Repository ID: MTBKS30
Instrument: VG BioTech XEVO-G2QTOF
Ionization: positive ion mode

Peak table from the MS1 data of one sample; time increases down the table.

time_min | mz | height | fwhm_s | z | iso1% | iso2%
3.77 | 130.968 | 3.0e2 | 1 | - | - | -
3.77 | 919.255 | 3.8e2 | 1 | - | - | -
3.77 | 295.096 | 3.4e2 | 3 | - | - | -
3.77 | 933.239 | 5.4e2 | 2 | - | - | -
3.78 | 186.955 | 3.9e2 | 1 | - | - | -
3.78 | 128.951 | 3.3e2 | 5 | - | - | -
3.78 | 572.269 | 6.3e2 | 1 | - | - | -
3.78 | 517.142 | 6.4e2 | 4 | - | - | -
3.79 | 433.143 | 4.1e2 | 1 | - | - | -
3.79 | 165.054 | 7.0e2 | 3 | - | - | -
3.79 | 359.166 | 4.1e2 | 1 | - | - | -
3.80 | 934.265 | 4.3e2 | 1 | - | - | -
3.80 | 934.287 | 3.2e2 | 1 | 1 | 37 | -
3.81 | 359.171 | 5.9e2 | 1 | - | - | -
3.81 | 186.957 | 4.2e2 | 1 | - | - | -
3.81 | 130.966 | 5.3e2 | 1 | - | - | -
3.81 | 933.273 | 7.5e2 | 2 | - | - | -
3.82 | 517.130 | 4.7e2 | 1 | - | - | -
3.82 | 209.155 | 4.9e2 | 1 | - | - | -
3.82 | 917.256 | 5.5e2 | 1 | - | - | -
3.82 | 359.168 | 4.9e2 | 2 | - | - | -
3.83 | 359.177 | 5.7e2 | 1 | - | - | -
3.83 | 446.185 | 4.3e2 | 0 | - | - | -
3.83 | 209.153 | 4.2e2 | 2 | - | - | -
3.84 | 325.073 | 5.1e2 | 1 | - | - | -
3.84 | 283.058 | 4.4e2 | 3 | - | - | -
3.85 | 446.188 | 3.9e2 | 2 | - | - | -
3.85 | 650.227 | 6.4e2 | 2 | - | - | -
3.85 | 573.271 | 3.5e2 | 2 | - | - | -
3.85 | 517.146 | 3.8e2 | 0 | - | - | -
3.85 | 622.267 | 3.2e2 | 1 | - | - | -
3.86 | 163.044 | 4.7e2 | 1 | - | - | -
3.86 | 189.127 | 3.4e2 | 1 | - | - | -
3.86 | 226.151 | 3.8e2 | 1 | - | - | -
3.86 | 517.133 | 7.7e2 | 3 | - | - | -
3.86 | 325.069 | 5.3e2 | 1 | 1 | 20 | -
3.86 | 649.212 | 4.0e2 | 2 | - | - | -
3.86 | 226.154 | 3.9e2 | 2 | - | - | -
3.87 | 169.977 | 4.3e2 | 5 | - | - | -
3.87 | 916.241 | 7.1e2 | 1 | - | - | -
3.87 | 128.951 | 4.6e2 | 2 | - | - | -
3.87 | 186.956 | 4.6e2 | 1 | - | - | -
3.87 | 325.074 | 3.3e2 | 1 | - | - | -
3.88 | 425.157 | 3.2e2 | 1 | - | - | -
3.88 | 282.205 | 7.0e2 | 3 | 1 | 20 | -
3.88 | 649.224 | 3.9e2 | 3 | - | - | -
3.88 | 572.284 | 3.6e2 | 1 | - | - | -
3.88 | 535.133 | 3.7e2 | 1 | 1 | 33 | -
3.88 | 189.130 | 3.4e2 | 1 | - | - | -
3.89 | 572.264 | 7.1e2 | 1 | - | - | -
3.89 | 324.180 | 5.3e2 | 3 | - | - | -
3.89 | 191.147 | 4.3e2 | 1 | - | - | -
3.90 | 648.217 | 8.5e2 | 1 | - | - | -
3.90 | 535.142 | 8.3e2 | 3 | - | - | -
3.90 | 649.123 | 3.2e2 | 1 | - | - | -
3.90 | 514.148 | 4.3e2 | 1 | - | - | -
3.91 | 514.142 | 6.3e2 | 1 | 1 | 23 | -
3.91 | 476.187 | 7.0e2 | 1 | 1 | 23 | -
3.91 | 535.153 | 6.1e2 | 1 | - | - | -
3.92 | 627.164 | 5.0e2 | 2 | - | - | -
3.92 | 449.109 | 5.7e2 | 3 | - | - | -
3.93 | 627.176 | 6.9e2 | 1 | - | - | -
3.93 | 224.168 | 5.4e2 | 1 | - | - | -
3.93 | 476.176 | 3.0e2 | 1 | - | - | -
3.93 | 514.158 | 4.2e2 | 2 | - | - | -
3.93 | 370.246 | 3.8e2 | 1 | - | - | -
3.94 | 476.187 | 7.3e2 | 1 | - | - | -
3.94 | 371.202 | 3.2e2 | 1 | - | - | -
3.94 | 343.085 | 4.2e2 | 2 | - | - | -
3.94 | 133.102 | 5.6e2 | 2 | - | - | -
3.94 | 137.096 | 3.8e2 | 2 | - | - | -
3.94 | 627.166 | 4.0e2 | 0 | - | - | -
3.94 | 186.955 | 3.2e2 | 2 | - | - | -
3.95 | 371.208 | 4.3e2 | 1 | - | - | -
3.95 | 476.193 | 8.2e2 | 4 | 1 | 38 | -
3.95 | 133.100 | 6.4e2 | 3 | - | - | -
3.95 | 163.131 | 5.9e2 | 2 | - | - | -
3.95 | 514.147 | 4.6e2 | 2 | - | - | -
3.95 | 533.256 | 3.8e2 | 2 | - | - | -
3.95 | 163.134 | 6.3e2 | 2 | - | - | -
3.95 | 363.144 | 8.7e2 | 3 | - | - | -
3.95 | 210.156 | 3.2e2 | 1 | - | - | -
3.96 | 186.958 | 3.9e2 | 1 | - | - | -
3.97 | 363.136 | 4.3e2 | 2 | - | - | -
3.97 | 343.082 | 6.2e2 | 1 | - | - | -
3.98 | 206.081 | 4.0e2 | 2 | - | - | -
3.98 | 169.974 | 3.1e2 | 1 | - | - | -
3.98 | 112.017 | 3.1e2 | 1 | - | - | -
3.98 | 346.154 | 3.3e2 | 3 | - | - | -
3.99 | 343.081 | 8.2e2 | 2 | 1 | 21 | -
3.99 | 207.141 | 3.3e2 | 2 | - | - | -
4.00 | 177.055 | 5.0e2 | 3 | - | - | -
4.00 | 506.187 | 3.1e2 | 1 | - | - | -
4.00 | 836.282 | 5.0e2 | 1 | - | - | -
4.00 | 219.104 | 4.6e2 | 1 | - | - | -
4.00 | 191.145 | 3.9e2 | 2 | - | - | -
4.00 | 836.295 | 5.4e2 | 2 | - | - | -
4.00 | 506.205 | 6.1e2 | 3 | - | - | -
4.00 | 251.171 | 3.2e2 | 1 | - | - | -
4.01 | 209.151 | 6.6e2 | 1 | 1 | 16 | -
4.01 | 582.155 | 3.6e2 | 1 | - | - | -
4.01 | 206.079 | 3.5e2 | 1 | - | - | -
4.01 | 219.101 | 7.9e2 | 1 | 1 | 20 | -
4.02 | 284.128 | 3.4e2 | 1 | - | - | -
4.02 | 111.020 | 6.5e2 | 3 | - | - | -
4.02 | 582.147 | 4.2e2 | 1 | - | - | -
4.02 | 169.975 | 3.4e2 | 2 | - | - | -
4.02 | 573.271 | 3.1e2 | 1 | 1 | 42 | -
4.03 | 284.131 | 3.7e2 | 2 | - | - | -
4.04 | 227.184 | 4.9e2 | 3 | - | - | -
4.04 | 186.956 | 3.9e2 | 2 | - | - | -
4.04 | 581.156 | 7.4e2 | 1 | 1 | 27 | -
4.04 | 572.262 | 6.3e2 | 2 | 1 | 25 | -
4.05 | 169.978 | 3.6e2 | 1 | - | - | -
4.06 | 305.049 | 7.8e2 | 1 | - | - | -
4.07 | 344.149 | 3.8e2 | 1 | - | - | -
4.07 | 503.066 | 7.8e2 | 1 | 1 | 25 | -
4.07 | 761.256 | 3.1e2 | 1 | - | - | -
4.07 | 484.074 | 3.4e2 | 1 | 2 | 52 | -
4.08 | 302.042 | 8.2e2 | 2 | - | - | -
4.08 | 306.060 | 3.1e2 | 1 | - | - | -
4.08 | 209.157 | 3.0e2 | 1 | - | - | -
4.08 | 476.192 | 7.2e2 | 2 | - | - | -
4.08 | 272.542 | 4.2e2 | 3 | - | - | -
4.08 | 761.272 | 3.1e2 | 2 | - | - | -
4.09 | 518.023 | 4.1e2 | 3 | 1 | 41 | -
4.09 | 518.015 | 3.9e2 | 1 | - | - | -
4.09 | 314.137 | 3.4e2 | 0 | - | - | -
4.09 | 913.212 | 3.3e2 | 1 | - | - | -
4.09 | 452.126 | 5.4e2 | 1 | - | - | -
4.10 | 182.192 | 5.5e2 | 1 | - | - | -
4.10 | 209.154 | 5.8e2 | 3 | - | - | -
4.11 | 191.143 | 7.3e2 | 4 | - | - | -
4.11 | 289.063 | 5.7e2 | 2 | - | - | -
4.11 | 285.037 | 3.6e2 | 3 | - | - | -
4.11 | 447.089 | 5.0e2 | 2 | - | - | -
4.12 | 133.100 | 3.6e2 | 1 | - | - | -
4.12 | 110.019 | 6.3e2 | 1 | - | - | -
4.13 | 448.100 | 6.8e2 | 2 | - | - | -
4.13 | 452.126 | 6.1e2 | 1 | - | - | -
4.13 | 314.142 | 3.4e2 | 1 | - | - | -
4.13 | 899.215 | 4.5e2 | 3 | - | - | -
4.14 | 447.099 | 3.6e2 | 2 | - | - | -
4.14 | 476.197 | 6.4e2 | 3 | 1 | 32 | -
4.15 | 448.095 | 4.4e2 | 1 | - | - | -
4.15 | 182.986 | 3.2e2 | 1 | - | - | -
4.16 | 448.100 | 6.1e2 | 1 | - | - | -
4.16 | 314.139 | 6.5e2 | 4 | - | - | -
4.16 | 186.959 | 3.1e2 | 1 | - | - | -
4.16 | 821.288 | 3.9e2 | 3 | - | - | -
4.16 | 288.055 | 3.1e2 | 3 | - | - | -
4.19 | 128.950 | 4.4e2 | 2 | - | - | -
4.19 | 315.130 | 6.1e2 | 3 | - | - | -
4.19 | 163.039 | 4.5e2 | 3 | - | - | -
4.19 | 158.004 | 3.3e2 | 0 | - | - | -
4.20 | 613.201 | 5.3e2 | 1 | 1 | 27 | -
4.20 | 653.148 | 3.9e2 | 1 | - | - | -
4.20 | 671.160 | 3.6e2 | 1 | - | - | -
4.20 | 613.191 | 3.1e2 | 3 | - | - | -
4.20 | 507.210 | 5.5e2 | 2 | - | - | -
4.21 | 595.174 | 7.7e2 | 1 | - | - | -
4.21 | 345.152 | 5.0e2 | 2 | - | - | -
4.21 | 163.042 | 4.9e2 | 1 | - | - | -
4.21 | 595.164 | 5.5e2 | 2 | - | - | -
4.21 | 821.296 | 4.5e2 | 1 | - | - | -
4.21 | 169.977 | 4.5e2 | 3 | - | - | -
4.22 | 835.302 | 3.2e2 | 0 | - | - | -
4.22 | 581.206 | 6.2e2 | 2 | - | - | -
4.22 | 834.252 | 4.5e2 | 1 | - | - | -
4.22 | 435.159 | 3.6e2 | 2 | - | - | -
4.23 | 625.176 | 4.9e2 | 2 | - | - | -
4.23 | 344.143 | 4.0e2 | 1 | - | - | -
4.23 | 181.123 | 3.1e2 | 2 | - | - | -
4.24 | 287.055 | 4.9e2 | 2 | - | - | -
4.24 | 128.951 | 3.0e2 | 3 | - | - | -
4.24 | 197.118 | 4.2e2 | 1 | - | - | -
4.24 | 186.955 | 3.9e2 | 3 | - | - | -
4.24 | 163.037 | 3.1e2 | 1 | - | - | -
4.25 | 158.001 | 3.0e2 | 0 | - | - | -
4.26 | 130.965 | 5.0e2 | 3 | - | - | -
4.26 | 109.100 | 3.1e2 | 1 | - | - | -
4.26 | 169.979 | 3.8e2 | 1 | - | - | -
4.26 | 610.155 | 7.2e2 | 1 | - | - | -
4.26 | 163.041 | 3.4e2 | 2 | - | - | -
4.27 | 529.219 | 8.0e2 | 2 | 1 | 48 | -
4.28 | 197.117 | 7.5e2 | 1 | - | - | -
4.28 | 151.112 | 5.3e2 | 2 | - | - | -
4.28 | 530.203 | 3.9e2 | 2 | - | - | -
4.29 | 530.212 | 8.5e2 | 1 | - | - | -
4.29 | 611.166 | 7.8e2 | 3 | - | - | -
4.29 | 210.156 | 8.9e2 | 3 | - | - | -
4.29 | 255.159 | 3.4e2 | 3 | - | - | -
4.29 | 511.194 | 6.4e2 | 1 | - | - | -
4.29 | 197.079 | 3.6e2 | 1 | - | - | -
4.29 | 547.214 | 3.9e2 | 1 | - | - | -
4.29 | 237.147 | 3.5e2 | 1 | - | - | -
4.30 | 501.211 | 4.4e2 | 2 | - | - | -
4.30 | 372.204 | 3.2e2 | 1 | - | - | -
4.30 | 163.039 | 6.0e2 | 2 | - | - | -
4.30 | 637.170 | 8.2e2 | 1 | - | - | -
4.30 | 629.182 | 7.6e2 | 1 | - | - | -
4.30 | 483.206 | 3.0e2 | 1 | - | - | -
4.31 | 610.183 | 7.2e2 | 1 | - | - | -
4.31 | 133.105 | 5.0e2 | 1 | - | - | -
4.31 | 591.153 | 3.2e2 | 1 | - | - | -
4.31 | 579.188 | 5.5e2 | 2 | - | - | -
4.31 | 372.213 | 3.3e2 | 1 | - | - | -
4.31 | 650.228 | 4.2e2 | 1 | - | - | -
4.31 | 557.203 | 3.1e2 | 1 | - | - | -
4.31 | 128.949 | 3.4e2 | 1 | - | - | -
4.31 | 530.217 | 4.9e2 | 1 | - | - | -
4.32 | 401.156 | 3.9e2 | 1 | - | - | -
4.32 | 656.166 | 4.0e2 | 1 | - | - | -
4.32 | 501.206 | 3.2e2 | 1 | - | - | -
4.32 | 236.147 | 5.7e2 | 1 | - | - | -
4.32 | 207.138 | 3.4e2 | 3 | - | - | -
4.33 | 511.193 | 3.6e2 | 2 | - | - | -
4.34 | 163.037 | 3.4e2 | 1 | - | - | -
4.34 | 409.166 | 6.2e2 | 1 | - | - | -
4.34 | 236.140 | 4.1e2 | 1 | - | - | -
4.34 | 483.201 | 5.2e2 | 3 | - | - | -
4.34 | 650.221 | 3.2e2 | 1 | 1 | 34 | -
4.34 | 610.167 | 3.1e2 | 1 | - | - | -
4.34 | 141.091 | 5.0e2 | 6 | - | - | -
4.34 | 529.205 | 4.6e2 | 1 | - | - | -
4.34 | 210.160 | 3.4e2 | 1 | - | - | -
4.35 | 169.977 | 4.0e2 | 6 | - | - | -
4.35 | 210.153 | 3.3e2 | 1 | - | - | -
4.35 | 128.950 | 3.4e2 | 3 | - | - | -
4.36 | 450.112 | 5.7e2 | 1 | 1 | 24 | -
4.36 | 627.171 | 4.7e2 | 1 | - | - | -
4.36 | 627.183 | 4.6e2 | 1 | 1 | 51 | -
4.36 | 288.058 | 7.8e2 | 2 | 1 | 19 | -
4.36 | 149.132 | 3.6e2 | 3 | - | - | -
4.37 | 416.266 | 6.7e2 | 3 | - | - | -
4.37 | 173.131 | 3.3e2 | 1 | - | - | -
4.37 | 424.119 | 3.2e2 | 2 | - | - | -
4.37 | 405.118 | 4.1e2 | 1 | - | - | -
4.37 | 342.134 | 3.8e2 | 3 | - | - | -
4.38 | 130.966 | 6.3e2 | 2 | - | - | -
4.38 | 210.157 | 6.1e2 | 1 | - | - | -
4.38 | 254.154 | 3.5e2 | 1 | - | - | -
4.39 | 581.206 | 5.4e2 | 3 | - | - | -
4.39 | 288.060 | 5.2e2 | 1 | - | - | -
4.39 | 303.048 | 3.2e2 | 3 | - | - | -
4.39 | 563.189 | 3.4e2 | 2 | - | - | -
4.40 | 579.189 | 4.7e2 | 2 | - | - | -
4.40 | 469.149 | 3.8e2 | 1 | - | - | -
4.41 | 141.092 | 4.0e2 | 1 | - | - | -
4.41 | 186.956 | 3.9e2 | 3 | - | - | -
4.41 | 141.090 | 4.4e2 | 3 | - | - | -
4.41 | 606.258 | 3.3e2 | 1 | - | - | -
4.42 | 375.236 | 3.2e2 | 1 | - | - | -
4.42 | 318.068 | 4.3e2 | 1 | - | - | -
4.42 | 480.123 | 3.7e2 | 3 | - | - | -
4.42 | 371.206 | 4.4e2 | 1 | - | - | -
4.42 | 744.942 | 8.7e2 | 2 | - | - | -
4.42 | 409.162 | 7.1e2 | 2 | - | - | -
4.42 | 650.212 | 4.5e2 | 2 | - | - | -
4.42 | 416.268 | 4.3e2 | 2 | - | - | -
4.42 | 744.739 | 5.0e2 | 3 | - | - | -
4.42 | 931.175 | 4.1e2 | 1 | - | - | -
4.42 | 128.951 | 3.4e2 | 4 | - | - | -
4.43 | 111.020 | 7.7e2 | 2 | - | - | -
4.43 | 112.018 | 4.4e2 | 2 | - | - | -
4.43 | 151.111 | 3.1e2 | 2 | - | - | -
4.43 | 371.209 | 4.8e2 | 1 | - | - | -
4.43 | 931.416 | 3.2e2 | 1 | - | - | -
4.44 | 163.039 | 3.4e2 | 1 | - | - | -
4.44 | 210.155 | 5.1e2 | 2 | - | - | -
4.44 | 416.257 | 3.6e2 | 1 | - | - | -
4.44 | 210.158 | 6.0e2 | 1 | - | - | -
4.44 | 745.349 | 4.3e2 | 1 | - | - | -
4.44 | 745.139 | 4.9e2 | 2 | - | - | -
4.45 | 371.203 | 5.3e2 | 1 | - | - | -
4.45 | 416.264 | 3.8e2 | 1 | - | - | -
4.45 | 745.149 | 4.3e2 | 1 | - | - | -
4.46 | 610.162 | 5.2e2 | 1 | - | - | -
4.46 | 371.209 | 4.2e2 | 2 | - | - | -
4.46 | 835.275 | 5.9e2 | 1 | - | - | -
4.46 | 220.126 | 3.0e2 | 1 | - | - | -
4.47 | 219.119 | 3.5e2 | 1 | - | - | -
4.47 | 604.260 | 7.0e2 | 3 | - | - | -
4.47 | 606.275 | 4.0e2 | 2 | - | - | -
4.47 | 449.103 | 5.0e2 | 1 | - | - | -
4.47 | 409.158 | 3.6e2 | 1 | - | - | -
4.47 | 219.123 | 3.0e2 | 1 | - | - | -
4.48 | 588.257 | 3.4e2 | 1 | 1 | 49 | -
4.48 | 110.020 | 4.9e2 | 3 | - | - | -
4.48 | 606.264 | 3.3e2 | 2 | - | - | -
4.48 | 171.992 | 3.5e2 | 2 | - | - | -
4.49 | 169.975 | 4.0e2 | 1 | - | - | -
4.49 | 128.950 | 4.0e2 | 1 | - | - | -
4.49 | 836.264 | 3.9e2 | 1 | - | - | -
4.49 | 630.205 | 8.2e2 | 1 | - | - | -
4.49 | 182.986 | 3.3e2 | 1 | - | - | -
4.50 | 836.279 | 3.9e2 | 1 | - | - | -
4.50 | 186.958 | 3.6e2 | 2 | - | - | -
4.50 | 630.200 | 8.9e2 | 2 | 1 | 34 | -
4.50 | 835.296 | 5.5e2 | 1 | - | - | -
4.50 | 836.260 | 3.2e2 | 1 | - | - | -
4.50 | 649.213 | 5.1e2 | 2 | 1 | 44 | -
4.51 | 273.081 | 3.1e2 | 1 | - | - | -
4.51 | 371.209 | 6.5e2 | 1 | - | - | -
4.51 | 410.165 | 4.8e2 | 2 | - | - | -
4.51 | 138.099 | 3.1e2 | 2 | - | - | -
4.51 | 649.224 | 5.5e2 | 1 | - | - | -
4.51 | 141.089 | 3.3e2 | 1 | - | - | -
4.52 | 449.106 | 7.5e2 | 3 | 1 | 31 | -
4.52 | 149.134 | 5.2e2 | 1 | - | - | -
4.52 | 594.301 | 4.3e2 | 2 | - | - | -
4.52 | 273.076 | 3.7e2 | 1 | - | - | -
4.52 | 134.105 | 5.8e2 | 2 | - | - | -
4.52 | 777.247 | 4.9e2 | 1 | - | - | -
4.52 | 649.204 | 4.9e2 | 1 | - | - | -
4.52 | 193.160 | 4.6e2 | 1 | - | - | -
4.52 | 135.078 | 3.0e2 | 2 | - | - | -
4.52 | 112.018 | 4.3e2 | 2 | - | - | -
4.53 | 173.132 | 4.4e2 | 3 | - | - | -
4.53 | 210.155 | 4.1e2 | 2 | - | - | -
4.53 | 649.216 | 4.8e2 | 1 | - | - | -
4.53 | 411.171 | 4.6e2 | 3 | - | - | -
4.53 | 163.147 | 3.5e2 | 1 | - | - | -
4.53 | 135.117 | 3.4e2 | 3 | - | - | -
4.54 | 173.128 | 3.2e2 | 0 | - | - | -
4.54 | 149.132 | 5.9e2 | 2 | - | - | -
4.54 | 193.161 | 4.0e2 | 1 | - | - | -
4.54 | 128.949 | 3.3e2 | 2 | - | - | -
4.55 | 163.042 | 3.4e2 | 1 | - | - | -
4.55 | 186.959 | 3.0e2 | 1 | - | - | -
4.55 | 449.110 | 6.5e2 | 1 | - | - | -
4.55 | 149.133 | 3.9e2 | 1 | - | - | -
4.56 | 465.124 | 3.6e2 | 1 | - | - | -
4.56 | 648.196 | 3.4e2 | 1 | - | - | -
4.57 | 171.994 | 3.0e2 | 1 | - | - | -
4.57 | 211.175 | 4.5e2 | 0 | - | - | -
4.57 | 130.969 | 4.0e2 | 1 | - | - | -
4.57 | 211.132 | 4.0e2 | 1 | - | - | -
4.57 | 301.067 | 3.8e2 | 1 | - | - | -
4.58 | 834.267 | 6.2e2 | 1 | 1 | 48 | 18
4.58 | 169.976 | 4.1e2 | 2 | - | - | -
4.58 | 211.168 | 4.0e2 | 1 | - | - | -
4.58 | 535.113 | 5.1e2 | 2 | - | - | -
4.58 | 705.236 | 7.9e2 | 1 | - | - | -
4.58 | 433.118 | 4.5e2 | 1 | - | - | -
4.58 | 449.104 | 3.9e2 | 2 | - | - | -
4.59 | 705.223 | 5.4e2 | 1 | - | - | -
4.59 | 301.073 | 4.1e2 | 2 | - | - | -
4.59 | 433.107 | 3.2e2 | 1 | - | - | -
4.59 | 834.287 | 6.4e2 | 1 | - | - | -
4.59 | 465.137 | 3.1e2 | 1 | - | - | -
4.60 | 449.111 | 3.4e2 | 2 | - | - | -
4.60 | 130.966 | 4.5e2 | 3 | - | - | -
4.61 | 112.017 | 3.9e2 | 1 | - | - | -
4.61 | 236.142 | 3.4e2 | 2 | - | - | -
4.62 | 128.951 | 4.1e2 | 5 | - | - | -
4.63 | 777.257 | 3.5e2 | 1 | - | - | -
4.63 | 463.119 | 8.8e2 | 1 | - | - | -
4.63 | 186.955 | 4.2e2 | 3 | - | - | -
4.63 | 112.020 | 3.1e2 | 3 | - | - | -
4.63 | 423.105 | 4.7e2 | 3 | 1 | 26 | -
4.63 | 119.081 | 3.9e2 | 1 | - | - | -
4.63 | 169.977 | 3.9e2 | 1 | - | - | -
4.64 | 243.088 | 6.6e2 | 3 | - | - | -
4.64 | 777.264 | 3.1e2 | 1 | - | - | -
4.64 | 634.222 | 7.1e2 | 2 | 1 | 28 | -
4.64 | 119.085 | 3.9e2 | 2 | - | - | -
4.64 | 233.118 | 3.1e2 | 1 | - | - | -
4.65 | 110.020 | 4.2e2 | 5 | - | - | -
4.66 | 630.197 | 5.5e2 | 2 | - | - | -
4.66 | 631.201 | 4.5e2 | 1 | - | - | -
4.66 | 169.972 | 3.6e2 | 1 | - | - | -
4.67 | 630.213 | 4.4e2 | 1 | - | - | -
4.67 | 650.229 | 3.2e2 | 0 | - | - | -
4.67 | 450.105 | 3.7e2 | 3 | - | - | -
4.67 | 163.037 | 3.4e2 | 3 | - | - | -
4.67 | 195.137 | 3.2e2 | 1 | - | - | -
4.67 | 191.143 | 7.8e2 | 4 | 1 | 22 | -
4.67 | 634.235 | 3.3e2 | 2 | - | - | -
4.67 | 450.120 | 3.5e2 | 3 | - | - | -
4.68 | 128.951 | 3.5e2 | 2 | - | - | -
4.68 | 648.200 | 5.0e2 | 2 | - | - | -
4.68 | 186.955 | 3.2e2 | 3 | - | - | -
4.72 | 820.275 | 5.6e2 | 1 | - | - | -
4.72 | 834.280 | 4.4e2 | 1 | - | - | -
4.73 | 128.950 | 3.2e2 | 2 | - | - | -
4.74 | 632.216 | 6.4e2 | 2 | - | - | -
4.74 | 630.201 | 3.4e2 | 1 | - | - | -
4.74 | 133.100 | 3.1e2 | 1 | - | - | -
4.74 | 820.271 | 5.6e2 | 1 | - | - | -
4.75 | 209.154 | 3.4e2 | 4 | - | - | -
4.75 | 457.206 | 3.2e2 | 1 | - | - | -
4.76 | 632.202 | 3.3e2 | 0 | - | - | -
4.76 | 565.211 | 6.7e2 | 2 | - | - | -
4.76 | 632.229 | 5.8e2 | 2 | - | - | -
4.77 | 560.404 | 3.3e2 | 1 | - | - | -
4.77 | 877.779 | 3.2e2 | 1 | - | - | -
4.77 | 820.312 | 3.9e2 | 1 | 1 | 51 | -
4.78 | 821.284 | 3.6e2 | 3 | 1 | 21 | -
4.78 | 662.232 | 4.1e2 | 1 | - | - | -
